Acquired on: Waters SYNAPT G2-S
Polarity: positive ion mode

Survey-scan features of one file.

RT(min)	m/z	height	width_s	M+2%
7.19	388.160	4.3e2	5	-
7.19	298.098	4.1e2	16	-
7.21	229.130	1.6e3	12	-
7.21	340.062	1.3e3	7	-
7.21	268.117	1.0e3	5	-
7.21	215.139	8.4e2	5	-
7.21	138.055	8.2e2	26	-
7.21	297.106	7.8e2	12	-
7.21	596.301	7.5e2	12	-
7.21	306.151	7.5e2	3	-
7.21	585.284	6.1e2	15	-
7.21	311.161	6.0e2	4	-
7.21	299.149	5.8e2	8	-
7.21	456.152	5.6e2	13	-
7.21	114.066	5.4e2	9	-
7.21	383.202	5.4e2	10	-
7.21	240.134	5.1e2	10	-
7.21	341.133	4.7e2	8	-
7.21	238.106	4.0e2	10	-
7.21	272.124	3.9e2	16	-
7.23	295.126	8.6e2	4	-
7.23	174.040	8.1e2	7	-
7.23	194.102	7.5e2	20	-
7.23	380.150	6.0e2	11	-
7.24	296.160	1.7e3	10	-
7.24	380.153	8.7e2	10	-
7.24	313.051	8.2e2	8	-
7.24	314.159	5.8e2	11	-
7.24	257.113	3.8e2	37	-
7.26	360.201	1.4e3	18	-
7.26	295.130	6.2e2	5	-
7.26	260.122	5.3e2	12	-
7.26	474.165	5.3e2	9	-
7.26	659.111	5.0e2	5	-
7.26	253.118	4.6e2	16	-
7.29	262.102	1.7e3	6	-
7.29	184.097	9.7e2	9	-
7.29	283.129	8.7e2	16	-
7.29	238.069	7.8e2	6	-
7.29	317.169	5.7e2	6	-
7.29	224.092	5.6e2	10	-
7.29	244.048	5.5e2	11	-
7.29	252.107	5.1e2	16	-
7.29	322.149	4.9e2	17	-
7.29	294.099	4.6e2	12	-
7.29	393.098	3.9e2	4	-
7.31	290.161	1.2e3	7	-
7.31	327.094	5.7e2	11	-
7.31	304.142	5.2e2	8	-
7.31	299.121	4.9e2	9	-
7.32	362.216	1.7e3	7	-
7.32	168.065	1.3e3	6	-
7.32	227.091	8.8e2	11	-
7.32	301.139	8.7e2	8	-
7.32	227.104	5.6e2	14	-
7.32	213.123	5.3e2	24	-
7.32	320.146	4.3e2	22	-
7.34	101.060	1.5e3	8	-
7.34	144.066	8.5e2	10	-
7.34	368.154	6.5e2	10	-
7.34	232.165	3.8e2	10	-
7.36	211.058	1.3e3	5	-
7.36	269.150	9.0e2	5	-
7.36	379.151	6.2e2	8	-
7.36	384.186	5.6e2	8	-
7.38	190.107	1.7e3	7	-
7.38	261.107	1.5e3	7	-
7.38	241.129	7.3e2	10	-
7.38	259.140	6.5e2	7	-
7.38	178.050	5.7e2	7	-
7.38	246.108	4.3e2	6	-
7.38	386.164	4.2e2	19	-
7.38	412.180	3.9e2	4	-
7.39	361.171	2.3e3	19	-
7.39	291.155	2.0e3	6	-
7.39	340.063	1.4e3	5	-
7.39	404.057	1.0e3	5	-
7.39	222.097	5.1e2	14	-
7.39	525.111	5.0e2	5	-
7.39	216.099	4.9e2	7	-
7.39	230.138	3.8e2	15	-
7.41	261.144	2.3e3	7	-
7.41	303.163	7.8e2	10	-
7.41	215.139	7.5e2	5	-
7.41	362.148	5.0e2	10	-
7.41	158.081	4.7e2	18	-
7.41	258.144	4.6e2	9	-
7.43	283.041	2.1e3	7	-
7.43	366.063	1.5e3	7	62
7.43	162.021	9.9e2	6	-
7.43	302.054	8.3e2	3	-
7.43	212.091	5.9e2	15	-
7.43	241.119	5.1e2	18	-
7.43	275.124	4.6e2	8	-
7.43	243.133	3.9e2	10	-
7.44	361.087	2.1e3	6	-
7.44	170.081	1.4e3	8	-
7.44	356.181	1.3e3	9	-
7.44	256.093	1.0e3	6	-
7.44	370.058	7.7e2	10	-
7.44	297.107	7.4e2	8	-
7.44	290.134	5.9e2	8	-
7.44	296.158	5.9e2	5	-
7.44	317.097	5.7e2	6	-
7.44	164.038	5.1e2	11	-
7.46	271.128	1.4e3	7	-
7.46	238.069	1.3e3	5	-
7.46	204.123	1.2e3	5	-
7.46	311.122	8.7e2	6	-
7.46	207.065	5.3e2	6	-
7.46	233.113	5.1e2	7	-
7.46	180.065	4.6e2	6	-
7.46	253.116	4.3e2	5	-
7.48	496.164	1.2e3	8	-
7.48	327.095	8.5e2	6	-
7.48	184.097	8.4e2	7	-
7.48	198.076	6.9e2	28	-
7.48	238.038	6.1e2	6	-
7.48	251.102	4.8e2	22	-
7.48	321.080	3.9e2	21	-
7.50	230.102	1.4e3	23	-
7.50	260.149	1.2e3	6	-
7.50	268.078	6.5e2	8	-
7.50	304.143	6.5e2	9	-
7.50	431.249	6.0e2	6	-
7.50	272.128	5.4e2	10	-
7.50	279.094	5.2e2	26	-
7.50	242.015	5.0e2	12	-
7.51	286.041	1.2e3	6	-
7.51	204.032	9.7e2	8	-
7.51	144.066	8.7e2	7	-
7.51	306.154	8.1e2	23	-
7.51	285.144	5.6e2	39	-
7.51	424.183	4.4e2	19	-
7.51	796.412	4.2e2	14	-
7.53	422.195	2.0e3	6	-
7.53	274.058	1.5e3	10	-
7.53	226.068	7.6e2	9	-
7.53	304.139	7.5e2	9	-
7.53	188.035	4.7e2	6	-
7.53	360.126	4.7e2	7	-
7.53	167.034	4.2e2	21	-
7.56	227.102	1.0e3	13	-
7.56	160.040	5.8e2	7	-
7.56	346.184	5.2e2	6	-
7.56	348.090	5.0e2	11	-
7.56	308.096	4.6e2	8	-
7.56	364.061	3.9e2	19	-
7.58	234.096	7.0e2	11	-
7.58	347.156	6.7e2	10	-
7.58	277.102	4.1e2	19	-
7.58	458.471	3.9e2	42	-
7.59	273.075	8.9e2	16	-
7.59	315.154	8.4e2	6	-
7.59	272.124	6.6e2	11	-
7.59	265.085	6.1e2	10	-
7.59	346.158	5.9e2	4	-
7.59	446.184	5.4e2	7	-
7.59	246.108	5.3e2	9	-
7.59	109.076	4.9e2	20	-
7.59	327.156	4.4e2	6	-
7.59	636.078	4.1e2	8	-
7.61	256.092	1.9e3	4	-
7.61	176.091	1.9e3	6	-
7.61	212.102	1.7e3	4	-
7.61	440.211	9.5e2	19	-
7.61	312.155	8.7e2	28	-
7.61	338.143	7.5e2	9	-
7.61	320.166	5.2e2	7	-
7.61	256.117	5.2e2	34	-
7.61	325.138	4.6e2	8	-
7.61	301.150	4.5e2	18	-
7.61	136.040	4.4e2	11	-
7.61	365.142	4.4e2	19	-
7.61	233.149	4.3e2	6	-
7.61	127.087	4.1e2	10	-
7.61	339.153	4.1e2	19	-
7.61	305.131	3.9e2	5	-
7.63	231.068	1.7e3	5	-
7.63	116.071	1.3e3	31	-
7.63	207.065	8.9e2	5	-
7.63	288.082	8.7e2	10	-
7.63	192.032	6.2e2	9	-
7.63	425.237	6.0e2	5	-
7.63	238.038	5.3e2	8	-
7.63	360.070	4.9e2	9	-
7.63	140.070	4.8e2	20	-
7.63	344.164	4.7e2	24	-
7.63	306.093	4.3e2	17	-
7.64	255.063	2.2e3	6	-
7.64	344.133	1.2e3	6	-
7.64	511.249	1.2e3	13	-
7.64	211.071	1.2e3	25	-
7.64	168.102	1.1e3	8	-
7.64	151.075	1.0e3	10	-
7.64	300.154	1.0e3	8	-
7.64	259.092	1.0e3	30	-
7.64	333.168	1.0e3	15	-
7.64	107.049	8.9e2	6	-
7.64	179.070	8.5e2	6	-
